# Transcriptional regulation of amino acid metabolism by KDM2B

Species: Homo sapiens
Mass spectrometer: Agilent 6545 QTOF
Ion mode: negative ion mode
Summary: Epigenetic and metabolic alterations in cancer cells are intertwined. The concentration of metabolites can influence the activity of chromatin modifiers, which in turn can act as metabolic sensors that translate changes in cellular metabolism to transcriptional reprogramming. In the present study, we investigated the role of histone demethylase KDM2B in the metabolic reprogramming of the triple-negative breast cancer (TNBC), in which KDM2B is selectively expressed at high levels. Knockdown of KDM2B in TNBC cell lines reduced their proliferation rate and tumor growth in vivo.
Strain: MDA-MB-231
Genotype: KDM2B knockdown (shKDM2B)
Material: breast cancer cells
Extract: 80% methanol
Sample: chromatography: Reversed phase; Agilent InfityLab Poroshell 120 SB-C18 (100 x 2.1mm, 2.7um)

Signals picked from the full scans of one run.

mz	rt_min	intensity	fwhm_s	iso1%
538.5318	1.41	1.6e5	3	-
326.0652	1.41	1.5e5	3	-
158.0131	1.41	1.3e5	5	-
386.0168	1.41	1.2e5	3	-
420.0227	1.41	1.2e5	3	-
458.0122	1.41	1.1e5	3	-
518.9536	1.41	1.0e5	3	-
762.5359	1.41	1.0e5	3	-
219.0311	1.41	9.4e4	4	-
683.5019	1.41	8.8e4	3	-
574.9074	1.41	8.7e4	3	-
188.0241	1.41	8.2e4	2	-
211.0007	1.41	7.9e4	3	-
616.0239	1.41	7.7e4	4	-
629.9258	1.41	7.4e4	3	-
590.1927	1.41	7.4e4	3	-
549.1685	1.41	7.3e4	4	-
477.4627	1.41	6.9e4	3	-
318.0942	1.41	6.9e4	3	-
579.5041	1.41	6.5e4	2	-
1055.0861	1.41	6.0e4	3	-
269.0545	1.41	5.0e4	4	-
456.5770	1.41	4.5e4	4	-
541.9401	1.41	4.4e4	4	-
897.0153	1.42	4.2e5	3	27
579.0283	1.42	4.2e5	5	-
604.0714	1.42	4.1e5	4	23
524.9291	1.42	3.6e5	4	-
515.9924	1.42	3.4e5	3	14
627.9226	1.42	2.7e5	4	-
478.4866	1.42	2.7e5	3	-
403.9991	1.42	2.2e5	12	-
691.5001	1.42	2.2e5	3	-
702.4901	1.42	2.2e5	3	-
233.0778	1.42	2.0e5	5	-
568.5118	1.42	1.9e5	3	-
175.0350	1.42	1.9e5	3	-
466.4711	1.42	1.8e5	3	-
243.0272	1.42	1.7e5	3	-
918.9988	1.42	1.7e5	3	-
573.9512	1.42	1.6e5	4	-
526.9732	1.42	1.5e5	3	-
187.0369	1.42	1.4e5	5	-
488.9750	1.42	1.4e5	3	-
713.4824	1.42	1.3e5	3	-
336.0509	1.42	1.3e5	3	-
956.9764	1.42	1.2e5	3	-
978.9576	1.42	1.1e5	3	-
649.9041	1.42	1.0e5	3	-
556.4971	1.42	9.7e4	4	-
486.9815	1.42	9.6e4	4	-
771.0552	1.42	9.2e4	3	-
643.9362	1.42	9.1e4	3	-
476.0242	1.42	8.6e4	3	-
513.9962	1.42	8.2e4	3	-
391.9193	1.42	8.1e4	3	-
376.0991	1.42	7.7e4	3	-
542.8942	1.42	7.2e4	8	-
552.9253	1.42	7.0e4	3	-
633.9092	1.42	6.8e4	4	-
507.4646	1.42	6.6e4	3	-
701.1911	1.42	6.3e4	4	-
263.0578	1.42	4.9e4	3	-
517.1118	1.42	4.8e4	4	-
517.9696	1.44	2.0e5	4	-
529.9455	1.44	1.9e5	3	-
891.0306	1.44	1.5e5	3	-
287.9946	1.44	1.4e5	7	-
869.0459	1.44	1.3e5	3	-
539.9939	1.44	1.0e5	5	-
955.0038	1.44	9.3e4	4	-
701.9884	1.44	7.3e4	8	-
800.0282	1.44	7.1e4	3	-
601.0087	1.44	6.8e4	6	-
639.0297	1.44	6.6e4	5	-
976.9817	1.44	5.8e4	5	-
465.9820	1.44	4.8e4	7	-
102.0182	1.45	4.1e5	5	-
499.9752	1.45	3.8e5	7	-
207.0503	1.45	3.6e5	18	-
217.0155	1.45	3.0e5	3	-
230.9908	1.45	2.1e5	3	-
663.9685	1.45	1.9e5	3	-
561.9768	1.45	1.9e5	6	-
203.1027	1.45	1.8e5	3	-
267.0358	1.45	1.6e5	3	-
274.0252	1.45	1.5e5	2	-
578.0138	1.45	1.2e5	12	-
661.9936	1.45	1.1e5	3	-
750.0576	1.45	1.0e5	3	-
196.0278	1.45	1.0e5	3	-
591.9473	1.45	9.1e4	4	-
762.0779	1.45	9.0e4	3	-
784.0620	1.45	7.9e4	3	-
510.0047	1.45	7.9e4	6	-
137.0232	1.45	7.3e4	15	-
764.0512	1.45	6.3e4	4	-
280.9424	1.45	6.3e4	5	-
498.9790	1.45	5.4e4	7	-
140.9947	1.45	4.9e4	6	-
